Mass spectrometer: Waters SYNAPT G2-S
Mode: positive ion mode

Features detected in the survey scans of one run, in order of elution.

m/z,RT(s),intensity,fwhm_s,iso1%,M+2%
481.073,145,8.8e2,8,-,-
163.112,145,7.3e2,23,-,-
244.027,145,4.5e2,8,-,-
449.100,145,4.3e2,8,-,-
119.085,145,3.6e2,38,-,-
348.325,145,3.4e2,9,-,-
297.144,146,1.3e3,13,16,-
509.047,146,1.3e3,5,-,-
291.082,146,1.2e3,12,-,-
497.047,146,1.1e3,8,-,-
306.050,146,6.7e2,15,-,-
513.020,146,6.4e2,6,-,-
232.034,146,5.9e2,15,-,-
192.102,146,4.8e2,9,-,-
538.160,146,4.7e2,9,-,-
130.086,146,4.0e2,22,-,-
295.150,146,3.8e2,12,-,-
248.008,146,3.7e2,10,-,-
319.125,147,1.0e3,10,-,-
336.049,147,9.3e2,16,-,-
335.099,147,8.7e2,10,-,-
280.151,147,7.1e2,27,-,-
308.146,147,6.8e2,10,-,-
400.268,147,6.7e2,16,39,-
537.166,147,5.5e2,19,-,-
410.178,147,5.1e2,13,-,-
384.273,147,4.4e2,22,-,-
154.087,147,3.8e2,9,-,-
295.113,147,3.3e2,14,-,-
238.045,148,1.4e3,14,15,-
208.094,148,1.3e3,9,-,-
216.062,148,1.2e3,15,-,-
292.151,148,7.0e2,11,-,-
201.126,148,6.2e2,3,-,-
417.132,148,5.8e2,17,-,-
354.085,148,5.6e2,6,-,-
218.139,148,5.5e2,5,-,-
280.070,148,5.4e2,7,-,-
224.058,148,3.9e2,16,-,-
240.085,148,3.4e2,11,-,-
172.097,149,9.3e2,14,-,-
551.632,149,7.5e2,16,-,-
461.105,149,7.5e2,11,-,-
240.120,149,5.6e2,7,-,-
330.109,149,4.7e2,6,-,-
264.094,149,4.0e2,5,-,-
493.054,149,4.0e2,5,-,-
271.108,149,3.9e2,8,-,-
469.109,149,3.7e2,5,-,-
153.127,149,3.3e2,9,-,-
271.991,149,3.3e2,12,-,-
501.022,149,3.3e2,8,-,-
126.066,150,1.7e3,9,-,-
477.078,150,9.0e2,7,-,-
485.047,150,6.7e2,8,-,-
274.103,150,6.6e2,9,-,-
135.117,150,5.9e2,8,-,-
330.226,150,4.7e2,14,-,-
469.075,150,4.5e2,11,-,-
799.247,150,4.3e2,19,-,-
253.159,150,3.6e2,15,-,-
439.115,150,3.5e2,6,-,-
289.116,151,1.2e3,11,-,-
152.070,151,1.2e3,9,-,-
147.092,151,9.9e2,7,-,-
344.242,151,4.9e2,5,-,-
209.153,151,3.9e2,19,-,-
252.159,152,1.5e3,8,-,-
234.050,152,8.3e2,5,-,-
218.076,152,7.2e2,4,-,-
252.950,152,6.5e2,4,-,-
705.137,152,5.4e2,7,-,-
196.096,152,4.7e2,7,-,-
282.131,152,4.5e2,10,-,-
239.141,152,4.3e2,7,-,-
308.124,152,4.0e2,9,-,-
250.023,152,3.3e2,5,-,-
320.096,153,1.1e3,5,-,-
240.159,153,8.0e2,29,-,-
339.094,153,7.1e2,4,-,-
537.163,153,5.2e2,18,-,-
401.216,153,4.8e2,6,-,-
323.122,153,4.5e2,5,-,-
707.134,153,4.4e2,11,53,-
151.086,153,3.9e2,9,-,-
779.153,154,6.5e2,11,-,-
110.035,154,4.7e2,8,-,-
224.029,154,4.3e2,5,-,-
113.023,156,1.1e3,6,-,-
779.147,156,9.0e2,9,-,-
780.150,156,7.2e2,12,-,-
259.106,156,5.5e2,12,-,-
181.033,157,1.5e3,9,-,-
152.057,157,1.3e3,9,-,-
339.075,157,1.0e3,7,-,-
149.045,157,1.0e3,7,-,-
497.120,157,7.7e2,6,-,-
283.128,157,7.3e2,9,-,-
121.040,157,7.0e2,8,-,-
279.091,157,5.6e2,9,-,-
200.091,157,5.1e2,12,-,-
125.071,157,4.3e2,5,-,-
127.062,157,4.1e2,8,-,-
241.053,157,4.0e2,6,-,-
338.120,157,3.6e2,12,-,-
271.168,157,3.5e2,7,-,-
398.252,157,3.3e2,10,-,-
197.006,158,1.4e3,10,-,-
257.030,158,1.3e3,7,-,-
249.126,158,1.2e3,14,-,-
116.047,158,1.2e3,6,-,-
298.114,158,1.1e3,7,-,-
791.222,158,9.3e2,5,-,-
104.053,158,7.5e2,6,-,-
712.200,158,6.8e2,3,68,-
641.692,158,6.3e2,5,-,-
135.030,158,4.3e2,9,-,-
202.098,158,4.1e2,9,-,-
729.230,158,3.6e2,4,-,-
808.749,158,3.4e2,6,67,-
154.097,158,3.4e2,7,-,-
105.034,159,1.6e3,13,-,-
162.055,159,1.5e3,10,-,-
492.164,159,1.3e3,6,-,-
799.737,159,1.2e3,5,68,-
650.206,159,8.9e2,5,26,-
731.178,159,8.8e2,6,-,-
808.252,159,8.4e2,4,27,-
160.075,159,7.9e2,8,-,-
257.046,159,7.4e2,6,-,-
810.198,159,7.2e2,6,-,-
182.081,159,4.8e2,6,-,-
186.112,159,4.6e2,8,-,-
196.997,159,4.4e2,7,-,-
184.096,159,4.3e2,6,-,-
791.725,159,4.1e2,4,-,-
644.171,159,3.7e2,5,-,-
810.727,159,3.5e2,6,-,-
185.071,160,1.3e3,10,-,-
178.025,160,9.2e2,7,-,-
180.065,160,6.2e2,10,-,-
802.213,160,5.7e2,6,-,-
573.134,160,4.3e2,5,-,-
119.068,160,4.0e2,11,-,-
652.155,160,3.9e2,5,52,-
398.254,160,3.6e2,10,-,-
513.093,161,8.0e2,7,-,-
376.055,161,6.3e2,9,-,-
223.144,161,4.8e2,12,-,-
206.117,161,4.5e2,13,-,-
671.136,161,4.3e2,6,-,-
326.037,161,3.4e2,10,-,-
255.132,162,4.5e2,23,-,-
240.121,163,8.3e2,5,-,-
628.380,163,7.5e2,23,45,-
151.112,163,5.7e2,12,-,-
180.138,163,5.2e2,20,-,-
186.075,163,3.8e2,19,-,-
255.074,164,1.3e3,9,-,-
419.052,164,8.4e2,6,-,-
206.079,164,7.3e2,10,-,-
271.048,164,7.2e2,8,-,-
293.029,164,7.1e2,6,-,-
381.091,164,4.0e2,5,-,-
248.125,165,1.6e3,8,-,-
441.043,165,1.5e3,5,28,-
202.047,165,1.4e3,6,-,-
282.110,165,1.3e3,7,-,-
472.990,165,1.1e3,5,-,-
218.013,165,8.6e2,7,-,-
233.092,165,7.8e2,19,-,-
377.103,165,7.0e2,6,-,-
257.976,165,5.9e2,5,-,-
228.061,165,5.6e2,7,-,-
320.066,165,4.9e2,12,-,-
576.128,165,4.9e2,4,-,-
237.123,165,4.0e2,22,-,-
642.082,165,3.4e2,4,-,-
248.089,166,1.3e3,7,16,-
180.102,166,1.1e3,14,-,-
304.092,166,7.5e2,6,27,-
205.051,166,6.3e2,7,-,-
208.097,166,6.1e2,10,-,-
244.034,166,5.4e2,6,-,-
120.081,166,5.2e2,8,-,-
402.101,166,3.8e2,9,-,-
330.108,166,3.7e2,6,-,-
158.061,166,3.6e2,15,-,-
308.125,166,3.5e2,6,-,-
181.122,166,3.5e2,7,-,-
415.101,168,1.6e3,11,21,-
137.071,168,1.3e3,9,-,-
135.056,168,9.8e2,10,-,-
292.152,168,9.4e2,8,-,-
181.061,168,9.1e2,8,-,-
309.003,168,7.2e2,6,-,-
177.127,168,6.2e2,6,-,-
445.076,168,3.6e2,5,-,-
256.062,168,3.4e2,6,-,-
220.034,169,9.6e2,10,-,-
147.092,169,5.5e2,8,-,-
437.047,169,4.3e2,5,-,-
269.303,169,4.3e2,36,-,-
120.045,169,4.3e2,11,-,-
123.117,169,3.7e2,17,-,-
166.087,169,3.5e2,8,-,-
151.087,170,1.2e3,6,-,-
227.147,170,4.7e2,11,-,-
763.213,170,4.1e2,57,-,-
236.009,171,8.8e2,10,-,-
173.165,171,5.2e2,13,-,-
131.069,171,4.9e2,16,-,-
216.123,172,6.3e2,8,-,-
314.092,172,4.1e2,6,-,-
198.112,172,3.7e2,17,-,-
204.061,173,1.5e3,8,-,-
243.944,173,1.2e3,9,-,-
238.105,173,1.2e3,16,16,-
399.126,173,7.2e2,12,-,-
260.185,173,6.0e2,18,-,-
366.409,173,4.1e2,14,-,-
198.044,173,3.6e2,10,-,-
186.059,173,3.6e2,13,-,-
243.087,173,3.4e2,7,-,-
276.062,173,3.2e2,9,-,-
388.393,174,1.1e3,20,34,-
126.022,174,9.9e2,11,-,-
227.970,174,8.8e2,9,-,-
211.996,174,6.7e2,9,-,-
175.072,174,5.4e2,6,-,-
432.950,174,4.7e2,9,-,-
402.285,174,3.4e2,8,-,-
416.978,174,3.3e2,5,-,-
400.269,175,4.5e2,9,-,-
106.029,175,3.7e2,15,-,-
170.093,177,1.5e3,8,-,-
189.089,178,5.1e2,6,-,-
227.043,178,4.7e2,4,-,-
127.087,178,3.4e2,8,-,-
182.117,178,3.3e2,9,-,-
522.594,178,3.3e2,5,-,-
126.055,180,9.0e2,8,-,-
251.138,180,5.9e2,16,-,-
178.089,180,5.8e2,10,-,-
185.092,180,4.8e2,13,-,-
122.060,180,4.6e2,9,-,-
133.032,180,4.5e2,8,-,-
799.247,180,4.2e2,6,55,-
211.069,180,3.4e2,5,-,-
232.117,180,3.3e2,6,-,-
216.122,181,1.1e3,6,-,-
209.128,181,6.4e2,6,-,-
355.072,182,4.9e2,13,-,-
203.052,183,9.7e2,6,-,-
374.253,184,9.5e2,6,-,-
398.253,184,4.5e2,7,-,-
456.516,184,3.4e2,7,-,-
836.235,185,9.3e2,9,39,-
498.057,185,6.3e2,8,-,-
140.107,185,4.4e2,5,-,-
326.194,185,4.4e2,9,-,-
817.075,185,4.1e2,4,-,-
660.061,186,5.8e2,7,-,-
688.198,186,5.1e2,14,-,-
312.546,186,4.4e2,8,-,-
580.557,186,4.1e2,7,-,-
186.113,186,3.5e2,9,-,-
128.071,186,3.3e2,19,-,-
551.060,187,9.9e2,9,-,-
495.060,187,6.3e2,11,-,-
311.548,187,5.3e2,6,-,-
525.555,187,4.6e2,6,-,-
337.051,187,4.4e2,6,-,-
820.398,187,3.7e2,6,-,-
658.064,187,3.4e2,8,-,-
606.059,188,1.4e3,8,-,-
554.056,188,1.3e3,7,48,31
712.066,188,1.2e3,6,-,-
714.062,188,1.1e3,8,-,-
336.053,188,1.1e3,10,-,-
471.555,188,9.5e2,7,-,-
442.059,188,9.0e2,6,-,-
418.552,188,6.3e2,4,-,-
739.565,188,6.1e2,6,-,-
470.558,188,6.0e2,7,-,-
731.396,188,4.7e2,7,-,-
610.052,188,4.2e2,5,-,-
709.070,188,4.1e2,7,-,-
792.566,188,3.5e2,5,-,-
391.053,189,1.4e3,8,-,-
552.059,189,1.4e3,8,-,-
605.061,189,1.3e3,9,-,-
713.064,189,1.3e3,8,-,-
608.057,189,1.3e3,8,-,-
715.061,189,1.3e3,7,52,44
553.057,189,1.2e3,8,-,-
472.554,189,1.1e3,8,-,-
445.054,189,1.0e3,8,-,-
711.065,189,9.9e2,7,-,-
604.062,189,9.9e2,6,-,-
342.044,189,9.1e2,8,-,-
450.047,189,9.1e2,7,-,-
503.051,189,9.0e2,9,-,-
473.553,189,8.1e2,8,-,-
819.071,189,7.5e2,8,-,-
821.066,189,6.9e2,9,33,76
285.047,189,6.5e2,9,-,-
395.047,189,6.3e2,8,-,-
550.062,189,6.1e2,8,-,-
177.044,189,6.0e2,8,-,-
603.063,189,5.5e2,7,-,-
389.055,189,5.4e2,7,-,-
710.071,189,5.1e2,6,-,-
419.552,189,4.9e2,7,-,-
821.732,189,4.7e2,8,-,-
283.048,189,4.5e2,8,-,-
341.045,189,4.3e2,5,-,-
181.097,189,4.2e2,10,-,-
443.056,189,4.1e2,8,-,-
527.554,189,3.7e2,7,-,-
287.043,189,3.6e2,9,-,-
768.061,189,3.4e2,5,-,-
393.050,190,1.2e3,10,-,-
339.048,190,8.2e2,8,-,-
179.041,190,5.9e2,8,-,-
182.048,191,1.3e3,4,-,-
100.076,191,5.3e2,5,-,-
612.188,191,4.6e2,17,-,-
170.092,191,3.6e2,6,-,-
313.071,192,6.7e2,9,18,-
149.096,192,5.9e2,3,-,-
223.107,192,4.4e2,9,-,-
218.103,192,4.4e2,5,-,-
125.096,192,3.6e2,6,-,-
151.087,193,1.2e3,7,-,-
261.094,193,7.5e2,5,-,-
172.097,193,7.4e2,7,-,-
285.334,193,4.8e2,18,-,-
207.114,193,3.8e2,5,-,-
212.237,193,3.5e2,13,-,-
179.070,196,4.8e2,8,-,-
799.246,197,6.2e2,11,-,-
240.232,197,4.1e2,26,-,-
269.302,198,5.4e2,28,-,-
389.395,198,3.9e2,11,-,-
297.144,199,9.0e2,11,22,-
279.093,199,7.5e2,32,-,-
246.170,199,6.5e2,13,-,-
706.128,199,4.4e2,25,-,-
800.238,199,3.5e2,8,-,-
137.046,200,1.3e3,6,-,-
272.092,200,1.1e3,5,-,-
237.991,200,7.1e2,6,-,-
307.043,200,6.9e2,6,-,-
288.065,200,3.4e2,4,-,-
146.118,201,1.3e3,9,17,-
489.101,201,4.8e2,5,30,-
253.964,201,4.1e2,6,-,-
310.048,201,4.1e2,5,-,-
401.216,201,3.5e2,33,-,-
341.017,201,3.4e2,33,-,-
687.206,202,6.3e2,9,63,-
222.018,202,5.0e2,6,-,-
237.185,202,3.9e2,11,-,-
550.626,203,1.4e3,42,-,-
187.123,203,1.3e3,9,20,-
190.122,203,1.1e3,5,-,-
203.139,203,4.6e2,4,-,-
187.107,203,3.4e2,10,-,-
780.154,204,4.1e2,8,-,-
206.045,205,7.8e2,6,-,-
152.057,205,5.2e2,5,-,-
158.096,205,3.9e2,8,-,-
528.511,205,3.8e2,62,51,-
129.102,205,3.4e2,17,-,-
299.159,205,3.4e2,7,-,-
422.470,205,3.3e2,31,-,-
191.119,206,1.0e3,8,-,-
435.128,206,6.5e2,5,-,-
149.060,206,5.6e2,8,-,-
136.076,206,5.2e2,8,-,-
196.099,206,5.0e2,9,-,-
371.130,206,4.9e2,11,-,-
387.103,206,4.0e2,11,-,-
473.082,206,3.6e2,6,-,-
251.138,207,1.2e3,7,-,-
219.112,207,1.1e3,7,15,-
148.112,207,9.9e2,7,-,-
134.096,207,8.8e2,6,-,-
192.101,207,7.8e2,5,-,-
301.115,207,5.7e2,4,-,-
836.236,207,5.7e2,21,-,-
677.270,207,5.4e2,7,-,-
373.075,207,5.1e2,4,-,-
373.055,207,5.0e2,5,-,-
341.108,207,5.0e2,8,-,-
184.043,207,4.7e2,6,-,-
184.028,207,4.3e2,6,-,-
688.197,207,4.2e2,21,-,-
409.183,207,3.8e2,12,-,-
